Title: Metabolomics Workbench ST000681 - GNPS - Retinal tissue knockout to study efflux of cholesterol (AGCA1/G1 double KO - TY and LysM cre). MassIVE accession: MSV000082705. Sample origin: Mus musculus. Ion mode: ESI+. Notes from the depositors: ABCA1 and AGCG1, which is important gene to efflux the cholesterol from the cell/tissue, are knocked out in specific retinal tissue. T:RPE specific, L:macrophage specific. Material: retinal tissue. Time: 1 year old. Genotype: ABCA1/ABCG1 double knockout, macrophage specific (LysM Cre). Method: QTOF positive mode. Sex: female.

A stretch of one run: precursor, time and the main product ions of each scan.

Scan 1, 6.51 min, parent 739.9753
strong (>30%): 184.074 185.077 736.575
medium (5-30%): 186.079
weak (<5%): 125.000

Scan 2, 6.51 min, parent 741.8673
strong (>30%): 184.074 736.573
medium (5-30%): 185.077 186.079 739.581
weak (<5%): 601.519

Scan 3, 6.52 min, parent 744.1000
strong (>30%): 184.074 601.518 742.565
medium (5-30%): 603.526 734.567 735.572 736.573
weak (<5%): 602.520 742.502

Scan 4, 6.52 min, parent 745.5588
strong (>30%): 184.074 601.516 734.566 742.569
medium (5-30%): 185.077 573.485 602.522 603.527 604.530 697.478 727.585 735.571 736.575 743.572
weak (<5%): 146.982 478.329 551.505

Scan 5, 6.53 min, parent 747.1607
strong (>30%): 184.073 734.561 745.589
medium (5-30%): 573.485 601.514 604.525 697.477 735.575 736.578 742.562 744.583
weak (<5%): 185.077 551.503 602.523 603.520 727.592

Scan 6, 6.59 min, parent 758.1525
strong (>30%): 184.074 609.521 750.535
weak (<5%): 185.076 739.610

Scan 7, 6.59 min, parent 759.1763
strong (>30%): 184.074 757.621
medium (5-30%): 185.078 609.522 750.543

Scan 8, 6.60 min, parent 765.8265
strong (>30%): 763.595
medium (5-30%): 184.074 185.077 186.078 580.536
weak (<5%): 624.506

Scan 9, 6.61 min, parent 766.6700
strong (>30%): 625.520 763.596
medium (5-30%): 184.075 341.306 580.538 581.541
weak (<5%): 185.077 186.077 579.534 624.506

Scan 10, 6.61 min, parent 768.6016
strong (>30%): 184.074 625.520 627.535 766.547
medium (5-30%): 579.534 760.579 763.593 765.598
weak (<5%): 341.308 581.542

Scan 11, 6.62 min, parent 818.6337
strong (>30%): 627.534 760.585 768.582
medium (5-30%): 184.074 818.631
weak (<5%): 625.520 677.550 766.547

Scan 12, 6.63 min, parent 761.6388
strong (>30%): 184.074 185.076
medium (5-30%): 125.001 184.858 184.963 759.163
weak (<5%): 86.099 496.338 497.342 505.345 578.520
